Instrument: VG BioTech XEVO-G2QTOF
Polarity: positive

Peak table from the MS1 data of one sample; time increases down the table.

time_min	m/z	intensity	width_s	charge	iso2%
3.38	395.058	3.7e2	1	-	-
3.39	736.166	5.2e2	1	-	-
3.39	374.075	4.7e2	1	2	-
3.39	470.154	3.9e2	2	-	-
3.39	551.126	6.0e2	0	2	-
3.39	1114.208	4.9e2	1	-	-
3.39	728.167	3.8e2	1	1	-
3.39	173.133	8.2e2	4	-	-
3.39	372.127	7.6e2	1	-	-
3.39	600.089	4.3e2	1	-	-
3.39	515.119	8.4e2	2	-	-
3.39	135.045	4.0e2	1	-	-
3.39	337.092	8.0e2	1	-	-
3.39	558.101	7.2e2	1	-	-
3.39	147.065	7.2e2	3	-	-
3.39	392.046	6.0e2	3	-	-
3.39	601.091	5.9e2	1	1	21
3.39	736.658	5.4e2	2	2	-
3.40	111.044	6.9e2	3	-	-
3.40	551.116	6.6e2	1	-	-
3.40	601.073	6.0e2	1	-	-
3.40	371.117	5.3e2	2	-	-
3.40	158.964	4.5e2	1	-	-
3.40	167.143	6.1e2	2	-	-
3.40	517.133	4.5e2	1	-	-
3.40	401.163	3.9e2	1	-	-
3.40	191.143	9.4e2	3	-	-
3.40	210.157	7.5e2	2	-	-
3.40	710.205	4.9e2	2	-	-
3.40	1118.225	3.9e2	1	-	-
3.40	129.055	9.2e2	3	-	-
3.40	151.112	5.2e2	2	-	-
3.40	270.006	4.6e2	3	-	-
3.40	1114.193	5.9e2	3	-	-
3.40	561.235	4.2e2	2	1	-
3.40	761.086	8.2e2	1	-	-
3.40	1115.177	6.7e2	1	-	-
3.40	357.105	5.2e2	3	-	-
3.40	194.075	3.8e2	2	-	-
3.40	395.054	3.8e2	2	-	-
3.41	372.129	7.5e2	1	-	-
3.41	227.162	7.0e2	1	-	-
3.41	707.203	5.4e2	2	-	-
3.41	1117.210	1.0e3	2	1	21
3.41	736.648	4.1e2	1	-	-
3.41	394.064	6.9e2	2	-	-
3.41	515.115	1.1e3	1	-	-
3.41	551.124	5.9e2	2	-	-
3.41	601.087	5.2e2	2	1	-
3.41	450.037	4.5e2	1	-	-
3.41	550.108	3.8e2	0	-	-
3.41	227.165	6.8e2	2	-	-
3.41	408.013	6.5e2	3	-	-
3.41	470.151	4.3e2	0	-	-
3.41	375.073	4.2e2	1	-	-
3.42	288.019	5.7e2	1	-	-
3.42	558.107	5.1e2	1	2	-
3.42	409.020	4.1e2	1	-	-
3.42	307.081	3.9e2	1	-	-
3.42	708.196	4.4e2	1	-	-
3.42	517.134	4.0e2	1	-	-
3.42	191.142	7.4e2	1	-	-
3.42	709.181	4.1e2	2	-	-
3.42	731.177	3.9e2	1	-	-
3.43	761.090	4.9e2	2	-	-
3.43	517.129	3.9e2	2	-	-
3.43	730.177	3.7e2	2	-	-
3.43	180.038	8.8e2	1	-	-
3.43	139.041	4.9e2	1	-	-
3.43	408.008	4.6e2	1	-	-
3.44	705.169	4.2e2	3	-	-
3.44	515.126	4.0e2	1	-	-
3.44	207.065	5.9e2	2	-	-
3.44	356.108	9.1e2	1	-	-
3.44	450.042	3.9e2	1	-	-
3.45	177.054	1.1e3	3	-	-
3.45	175.075	6.2e2	2	-	-
3.45	408.013	4.1e2	1	-	-
3.45	195.066	5.4e2	2	-	-
3.45	227.164	4.8e2	1	-	-
3.45	242.165	9.3e2	2	-	-
3.45	707.189	5.5e2	1	-	-
3.46	449.044	6.3e2	1	-	-
3.46	515.121	6.1e2	2	-	-
3.46	157.999	3.7e2	1	-	-
3.46	165.127	6.7e2	3	-	-
3.46	354.096	4.7e2	1	-	-
3.46	356.102	3.8e2	1	-	-
3.46	517.138	3.7e2	1	-	-
3.46	415.262	3.6e2	0	-	-
3.46	451.156	5.1e2	3	-	-
3.46	140.107	8.7e2	3	-	-
3.46	119.084	5.9e2	2	-	-
3.46	343.088	4.2e2	1	-	-
3.47	151.074	3.6e2	3	-	-
3.47	179.143	8.9e2	3	-	-
3.47	535.144	6.3e2	2	-	-
3.47	95.085	6.1e2	3	-	-
3.47	226.149	5.3e2	3	-	-
3.47	441.121	3.8e2	1	-	-
3.47	325.071	1.0e3	2	-	-
3.47	147.116	9.7e2	4	-	-
3.47	123.080	8.0e2	3	-	-
3.47	341.141	7.8e2	1	-	-
3.47	440.113	5.4e2	2	-	-
3.47	707.197	5.3e2	2	-	-
3.47	430.231	6.1e2	1	-	-
3.47	517.127	4.5e2	1	-	-
3.48	369.192	8.8e2	3	-	-
3.48	432.264	8.0e2	2	-	-
3.48	343.083	5.0e2	0	-	-
3.48	191.143	8.3e2	3	1	-
3.48	436.103	4.0e2	3	-	-
3.48	113.060	5.3e2	2	-	-
3.48	137.097	4.3e2	2	-	-
3.48	596.180	4.0e2	1	-	-
3.48	151.147	4.5e2	2	-	-
3.49	430.224	3.9e2	1	-	-
3.49	596.171	6.9e2	2	1	-
3.49	400.217	8.0e2	2	-	-
3.49	119.086	5.6e2	2	-	-
3.49	165.090	3.6e2	2	-	-
3.49	709.191	7.3e2	1	-	-
3.49	515.114	5.0e2	1	1	-
3.49	432.273	3.9e2	1	-	-
3.49	612.178	3.8e2	0	-	-
3.49	421.144	6.7e2	3	-	-
3.49	158.003	3.6e2	6	-	-
3.50	173.132	4.0e2	2	-	-
3.50	356.106	4.5e2	1	-	-
3.50	459.211	6.3e2	1	-	-
3.50	432.256	6.0e2	1	-	-
3.50	165.128	5.7e2	1	-	-
3.51	707.193	6.0e2	1	1	-
3.51	596.185	3.7e2	1	-	-
3.51	179.035	7.7e2	2	-	-
3.52	377.065	1.0e3	3	-	-
3.52	319.045	4.1e2	2	-	-
3.52	709.182	4.1e2	1	-	-
3.52	451.123	8.5e2	2	1	-
3.52	611.148	3.6e2	2	-	-
3.52	165.053	5.8e2	2	-	-
3.52	707.176	4.4e2	1	-	-
3.52	645.146	9.1e2	3	1	-
3.52	179.032	5.7e2	1	-	-
3.52	371.147	3.6e2	1	1	-
3.53	705.164	3.6e2	2	-	-
3.53	273.075	8.3e2	3	1	-
3.53	237.188	7.2e2	3	-	-
3.53	435.125	4.7e2	3	-	-
3.53	515.119	4.0e2	2	-	-
3.54	186.957	3.8e2	2	-	-
3.54	182.985	3.6e2	5	-	-
3.54	707.186	7.2e2	1	-	-
3.54	645.156	3.9e2	1	-	-
3.55	179.031	5.1e2	1	-	-
3.55	128.951	5.8e2	1	-	-
3.55	377.069	5.1e2	2	-	-
3.55	359.169	1.1e3	2	1	-
3.56	173.134	7.4e2	1	-	-
3.56	216.124	3.9e2	1	-	-
3.56	627.163	4.4e2	2	-	-
3.56	179.034	4.5e2	2	-	-
3.56	353.083	4.2e2	3	-	-
3.57	191.142	6.4e2	2	-	-
3.57	337.091	4.3e2	1	-	-
3.57	191.147	3.8e2	2	-	-
3.57	173.131	6.7e2	1	-	-
3.58	627.170	5.0e2	1	-	-
3.58	345.134	8.3e2	2	-	-
3.58	355.113	5.4e2	1	-	-
3.59	707.172	4.3e2	1	-	-
3.59	197.116	5.0e2	1	1	-
3.59	515.123	3.7e2	1	-	-
3.59	164.044	5.1e2	1	-	-
3.59	110.020	8.3e2	3	-	-
3.59	111.020	4.9e2	4	-	-
3.60	169.978	5.0e2	3	-	-
3.60	803.203	4.9e2	2	1	-
3.60	665.247	6.0e2	2	-	-
3.60	401.157	4.2e2	2	-	-
3.60	179.034	4.0e2	5	-	-
3.60	265.105	3.8e2	2	-	-
3.60	707.180	5.1e2	1	-	-
3.60	648.219	4.6e2	1	-	-
3.61	648.204	4.7e2	1	-	-
3.62	209.152	5.3e2	4	-	-
3.62	186.956	4.9e2	11	-	-
3.62	449.111	4.6e2	1	-	-
3.62	648.216	5.3e2	3	-	-
3.63	191.144	4.9e2	3	-	-
3.63	225.149	5.3e2	1	-	-
3.63	934.225	3.6e2	1	-	-
3.64	130.966	7.2e2	2	-	-
3.64	209.155	3.9e2	1	-	-
3.64	224.165	8.5e2	3	-	-
3.64	158.003	5.3e2	4	-	-
3.64	169.977	3.6e2	4	-	-
3.67	443.297	5.0e2	2	-	-
3.67	391.081	1.0e3	3	-	-
3.67	449.109	1.0e3	3	-	-
3.68	636.251	7.8e2	3	-	-
3.68	625.146	4.2e2	0	-	-
3.68	355.100	1.0e3	1	-	-
3.68	373.067	4.4e2	1	-	-
3.68	463.081	3.8e2	1	-	-
3.68	210.149	6.1e2	2	-	-
3.69	466.110	4.8e2	2	-	-
3.69	293.101	4.1e2	1	-	-
3.69	171.995	3.7e2	1	-	-
3.69	225.152	3.9e2	1	-	-
3.69	636.234	3.8e2	2	1	-
3.69	463.089	3.6e2	1	-	-
3.69	625.161	6.3e2	3	-	-
3.69	183.138	3.9e2	1	-	-
3.69	407.078	3.7e2	2	-	-
3.70	355.103	1.1e3	3	-	-
3.70	935.229	4.0e2	1	1	-
3.71	387.200	5.1e2	3	-	-
3.71	449.104	4.0e2	1	-	-
3.71	169.978	3.6e2	2	-	-
3.72	186.953	3.6e2	1	-	-
3.72	128.106	5.0e2	2	-	-
3.72	207.138	1.0e3	7	-	-
3.72	549.169	6.5e2	2	-	-
3.72	918.242	6.1e2	1	-	-
3.72	242.174	8.2e2	3	-	-
3.73	443.217	3.6e2	1	-	-
3.73	549.179	4.8e2	2	-	-
3.73	707.190	3.8e2	1	-	-
3.74	935.249	6.5e2	2	-	-
3.74	369.113	3.6e2	1	-	-
3.74	110.023	4.9e2	1	-	-
3.74	130.966	5.9e2	5	-	-
3.74	935.283	4.0e2	1	-	-
3.74	171.993	3.6e2	2	-	-
3.74	443.216	5.0e2	2	1	-
3.75	919.248	4.9e2	2	-	-
3.75	169.978	4.3e2	1	-	-
3.75	373.069	4.6e2	2	-	-
3.75	630.200	3.9e2	2	-	-
3.76	613.170	4.0e2	1	-	-
3.76	935.264	5.2e2	3	1	-
3.76	339.109	4.5e2	1	-	-
3.76	412.213	8.3e2	1	-	-
3.76	365.130	5.4e2	2	-	-
3.76	417.163	3.6e2	1	-	-
3.77	515.112	3.6e2	0	-	-
3.77	707.173	3.8e2	0	-	-
3.77	137.096	9.7e2	3	-	-
3.77	110.021	4.1e2	2	-	-
3.77	918.228	5.7e2	1	-	-
3.77	449.110	3.8e2	1	-	-
3.78	413.218	3.9e2	1	-	-
3.78	191.143	3.8e2	2	-	-
3.78	549.188	3.6e2	1	1	-
3.78	934.244	9.9e2	2	-	-
3.78	918.264	6.4e2	2	-	-
3.78	465.096	4.5e2	1	-	-
3.78	448.104	5.4e2	3	-	-
3.79	225.146	4.3e2	1	-	-
3.80	384.167	3.7e2	1	-	-
3.80	158.003	4.0e2	2	-	-
3.81	917.226	6.5e2	1	-	-
3.81	340.110	5.5e2	2	-	-
3.81	934.260	9.3e2	2	1	-
3.81	325.071	4.4e2	2	-	-
3.81	934.273	6.4e2	2	-	-
3.81	288.018	3.8e2	3	-	-
3.82	918.236	5.5e2	1	1	-
3.82	651.235	5.7e2	1	-	-
3.82	934.236	6.9e2	1	1	-
3.83	209.151	6.0e2	2	-	-
3.83	918.257	5.5e2	1	-	-
3.83	371.198	4.1e2	1	-	-
3.83	198.118	3.9e2	1	-	-
3.83	533.262	4.7e2	1	-	-
3.83	837.284	4.2e2	2	-	-
3.84	836.313	3.9e2	1	-	-
3.84	651.215	3.9e2	1	-	-
3.84	355.104	6.7e2	2	-	-
3.84	110.020	6.4e2	5	-	-
3.84	371.210	5.0e2	2	-	-
3.84	918.243	3.6e2	1	-	-
3.84	836.283	8.4e2	1	-	-
3.84	325.070	8.2e2	3	-	-
3.84	517.122	5.2e2	1	-	-
3.84	164.043	3.8e2	1	-	-
3.84	933.242	8.2e2	2	-	-
3.84	283.060	6.1e2	4	-	-
3.84	371.204	5.3e2	1	-	-
3.84	533.255	3.6e2	1	-	-
3.84	517.141	8.4e2	1	-	-
3.85	917.244	8.4e2	2	-	-
3.85	934.238	3.8e2	1	-	-
3.85	836.297	8.0e2	2	-	-
3.85	209.154	6.0e2	2	-	-
3.85	284.127	4.5e2	1	-	-
3.85	355.099	6.7e2	3	-	-
3.85	359.173	4.7e2	1	-	-
3.85	515.116	4.5e2	2	-	-
3.85	918.253	3.6e2	1	1	-
3.86	836.285	5.2e2	1	-	-
3.86	932.278	3.7e2	1	-	-
3.86	518.129	4.1e2	1	-	-
3.86	154.993	3.8e2	1	-	-
3.86	533.199	4.7e2	1	-	-
3.87	137.092	4.5e2	1	-	-
3.87	189.127	8.5e2	4	1	-
3.87	365.135	6.4e2	2	-	-
3.87	208.140	5.6e2	4	-	-
3.87	425.156	4.6e2	3	-	-
3.87	572.271	6.9e2	2	-	-
3.87	533.207	4.1e2	2	-	-
3.88	933.256	6.2e2	1	-	-
3.88	518.142	4.8e2	1	-	-
3.88	186.956	4.8e2	4	-	-
3.88	836.295	4.2e2	1	-	-
3.88	572.284	4.0e2	1	-	-
3.88	182.985	4.8e2	0	-	-
3.88	518.135	3.7e2	1	-	-
3.88	139.111	3.7e2	1	-	-
3.89	933.269	4.7e2	1	-	-
3.89	572.264	4.7e2	2	-	-
3.89	917.271	4.0e2	1	-	-
3.89	369.194	4.0e2	1	-	-
3.89	224.161	1.0e3	1	-	-
3.89	633.220	6.2e2	2	-	-
3.89	933.238	4.3e2	2	-	-
3.90	517.132	5.7e2	1	-	-
3.90	123.080	5.4e2	3	-	-
3.90	650.194	4.4e2	1	-	-
3.90	614.165	3.9e2	1	-	-
3.90	535.133	4.8e2	2	-	-
3.90	110.022	4.2e2	1	-	-
3.90	387.194	4.8e2	0	-	-
3.91	650.212	7.7e2	1	-	-
3.91	932.237	5.8e2	1	-	-
3.91	182.082	3.8e2	1	-	-
3.91	535.146	1.0e3	4	1	-
3.91	369.188	4.1e2	2	-	-
3.91	627.173	1.0e3	1	-	-
3.91	449.108	7.7e2	2	-	-
3.92	343.080	9.6e2	3	-	-
3.92	178.058	4.4e2	4	-	-
3.92	301.031	4.1e2	2	-	-
3.92	301.035	5.0e2	3	-	-
3.92	325.066	4.2e2	3	-	-
3.92	624.288	4.1e2	1	-	-
3.92	628.178	3.6e2	4	-	-
3.93	917.261	3.6e2	1	-	-
3.93	449.107	4.9e2	2	-	-
3.94	314.138	7.5e2	3	-	-
3.94	533.133	5.5e2	1	-	-
3.94	225.147	5.3e2	2	-	-
3.94	624.280	3.7e2	1	-	-
3.94	370.247	3.7e2	1	-	-
3.94	363.142	6.6e2	3	-	-
3.94	186.954	4.4e2	1	-	-
3.95	650.224	4.6e2	1	-	-
3.95	370.242	3.9e2	2	-	-
3.95	133.101	7.9e2	3	-	-
3.96	163.132	8.7e2	2	-	-
3.96	355.102	5.6e2	2	-	-
3.96	371.205	5.4e2	2	-	-
3.96	466.104	3.6e2	1	-	-
3.96	130.966	6.9e2	7	-	-
3.96	916.245	4.9e2	3	-	-
3.97	137.094	4.1e2	2	-	-
3.97	834.282	3.7e2	2	-	-
3.97	533.254	3.7e2	2	-	-
3.97	604.255	3.7e2	0	-	-
3.97	186.955	5.2e2	6	-	-
3.97	111.019	5.6e2	1	-	-
3.97	289.165	4.1e2	3	-	-
3.98	632.215	7.3e2	1	1	-
3.98	163.130	3.9e2	1	-	-
3.98	169.976	4.7e2	0	-	-
3.98	650.219	3.7e2	1	-	-
3.99	533.136	4.0e2	2	-	-
3.99	227.166	4.3e2	2	-	-
3.99	207.140	4.6e2	1	-	-
3.99	387.206	3.8e2	0	-	-
3.99	632.225	3.7e2	2	-	-
4.00	206.082	5.4e2	1	-	-
4.00	344.146	4.6e2	2	-	-
4.00	225.148	3.7e2	2	-	-
4.00	128.951	3.7e2	2	-	-
4.01	110.019	9.0e2	2	-	-
4.01	371.207	4.8e2	1	-	-
4.01	583.140	4.0e2	2	-	-
4.01	253.146	3.6e2	1	-	-
4.01	207.138	5.5e2	2	-	-
4.01	583.160	4.6e2	3	-	-
4.01	652.244	1.0e3	2	1	-
4.01	206.080	5.6e2	2	-	-
4.01	219.101	9.3e2	2	-	-
4.01	355.101	6.3e2	3	-	-
4.02	343.080	9.1e2	2	-	-
4.02	341.059	4.6e2	1	-	-
